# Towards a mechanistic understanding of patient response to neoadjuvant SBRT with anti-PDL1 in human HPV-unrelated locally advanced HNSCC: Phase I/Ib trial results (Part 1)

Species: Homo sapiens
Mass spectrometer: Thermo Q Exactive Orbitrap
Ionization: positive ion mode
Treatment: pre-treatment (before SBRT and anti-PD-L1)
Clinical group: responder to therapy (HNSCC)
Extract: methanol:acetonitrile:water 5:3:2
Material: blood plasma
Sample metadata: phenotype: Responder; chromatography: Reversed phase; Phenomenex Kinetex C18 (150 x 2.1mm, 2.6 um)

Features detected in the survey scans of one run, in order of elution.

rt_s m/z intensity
230 116.015 8.7e4
230 171.959 7.1e4
230 342.779 6.1e4
231 117.025 7.1e4
231 142.984 6.4e4
231 115.016 1.3e5
231 88.113 4.9e4
231 400.265 2.0e5
231 342.015 1.9e5
231 344.014 8.5e4
231 112.087 7.9e4
231 108.962 7.7e4
231 224.992 6.4e4
231 127.972 5.9e4
231 171.006 5.0e4
231 145.980 5.0e4
232 124.087 3.3e5
232 192.022 1.5e5
232 112.967 1.0e5
232 140.021 9.8e4
232 142.991 8.4e4
232 367.991 6.7e4
232 119.014 1.9e5
232 140.011 1.6e5
232 131.022 1.4e5
232 190.979 1.3e5
232 568.339 1.0e5
232 195.020 9.9e4
232 178.949 9.6e4
232 212.986 7.9e4
232 182.033 7.3e4
232 205.082 7.0e4
232 302.019 6.9e4
232 70.992 6.5e4
232 502.292 6.2e4
232 106.050 5.5e4
232 659.835 1.2e5
232 217.104 1.1e5
232 371.327 8.9e4
232 112.040 4.9e4
232 85.040 4.9e4
233 512.334 1.3e5
233 75.101 1.1e5
233 101.035 7.7e4
233 162.984 5.9e4
233 94.547 2.9e5
233 171.076 6.1e4
233 98.080 4.9e4
234 82.015 6.6e4
234 108.045 4.2e4
234 378.241 1.4e5
234 203.022 7.6e4
234 124.076 4.3e4
234 185.023 7.6e4
234 70.013 5.1e4
235 149.045 6.1e4
235 160.984 1.8e5
235 310.162 1.7e5
235 299.258 6.8e4
235 192.062 6.7e4
235 151.005 5.2e4
235 297.242 4.9e4
235 159.986 4.4e4
235 137.046 2.9e5
235 289.142 1.9e5
235 296.146 1.8e5
235 329.006 1.2e5
235 124.041 1.1e5
235 84.067 7.6e4
235 216.982 7.5e4
235 126.066 6.7e4
235 127.972 6.4e4
235 115.051 6.4e4
235 124.051 5.9e4
235 135.117 4.9e4
235 537.148 4.5e4
235 132.056 4.4e4
236 206.020 9.9e4
236 197.013 7.0e4
236 171.006 6.6e4
236 102.067 1.9e5
236 173.956 1.1e5
236 158.081 5.9e4
236 559.131 5.6e4
236 225.015 1.5e5
236 222.016 1.2e5
236 96.515 8.1e4
236 227.983 6.7e4
236 118.050 6.3e4
236 509.188 5.0e4
237 119.026 2.6e5
237 287.888 2.2e5
237 137.000 2.2e5
237 139.963 1.8e5
237 308.857 1.7e5
237 111.985 1.7e5
237 109.377 1.5e5
237 190.967 1.4e5
237 183.982 1.3e5
237 138.495 1.2e5
237 122.964 1.2e5
237 135.992 1.1e5
237 486.960 1.0e5
237 326.920 9.2e4
237 111.092 8.8e4
237 128.514 8.2e4
237 142.961 7.5e4
237 219.499 7.1e4
237 153.915 7.0e4
237 135.530 6.2e4
237 152.036 5.2e4
237 172.038 5.1e4
237 106.050 5.0e4
237 134.045 5.0e4
237 165.007 5.9e4
237 169.977 3.3e5
237 318.886 3.2e5
237 96.961 2.8e5
237 131.035 2.6e5
237 268.104 2.3e5
237 129.536 2.0e5
237 117.960 2.0e5
237 282.910 1.9e5
237 133.927 1.7e5
237 227.011 1.6e5
237 133.033 1.4e5
237 179.014 1.1e5
237 169.002 1.1e5
237 169.006 1.0e5
237 584.205 8.8e4
237 166.064 8.6e4
237 242.022 8.4e4
237 185.989 7.9e4
237 241.002 7.6e4
237 192.976 7.2e4
237 139.997 7.0e4
237 231.993 6.9e4
237 118.065 6.8e4
237 103.039 6.1e4
237 520.139 5.9e4
237 269.211 5.9e4
237 158.117 4.8e4
237 309.130 4.4e4
238 72.938 3.5e5
238 173.960 3.2e5
238 94.546 3.0e5
238 119.523 2.5e5
238 234.956 1.9e5
238 175.492 1.9e5
238 90.006 1.8e5
238 99.013 1.8e5
238 656.225 1.6e5
238 157.006 1.3e5
238 67.997 1.3e5
238 320.884 1.2e5
238 247.943 1.2e5
238 481.981 1.1e5
238 331.915 1.0e5
238 132.004 1.0e5
238 100.051 1.0e5
238 240.180 8.5e4
238 169.997 8.1e4
238 89.011 8.1e4
238 120.015 7.7e4
238 168.065 7.5e4
238 313.928 7.3e4
238 186.076 6.0e4
238 162.983 5.6e4
238 341.923 5.5e4
239 109.990 8.9e4
239 89.004 9.7e4
239 207.501 8.2e4
239 85.068 6.0e4
239 98.017 5.4e4
239 185.989 5.4e4
239 100.113 4.7e4
240 111.024 3.4e5
240 287.980 3.2e5
240 166.991 2.5e5
240 183.985 2.5e5
240 193.989 2.1e5
240 201.991 2.0e5
240 177.087 1.9e5
240 173.956 1.7e5
240 583.207 1.3e5
240 168.016 1.1e5
240 170.985 1.1e5
240 310.855 9.9e4
240 153.011 9.1e4
240 113.035 8.9e4
240 224.996 8.7e4
240 197.001 8.7e4
240 559.131 6.7e4
240 658.223 6.2e4
240 509.189 5.1e4
240 137.964 4.8e4
240 135.117 4.8e4
240 156.102 4.7e4
240 225.986 4.0e4
240 168.999 2.6e5
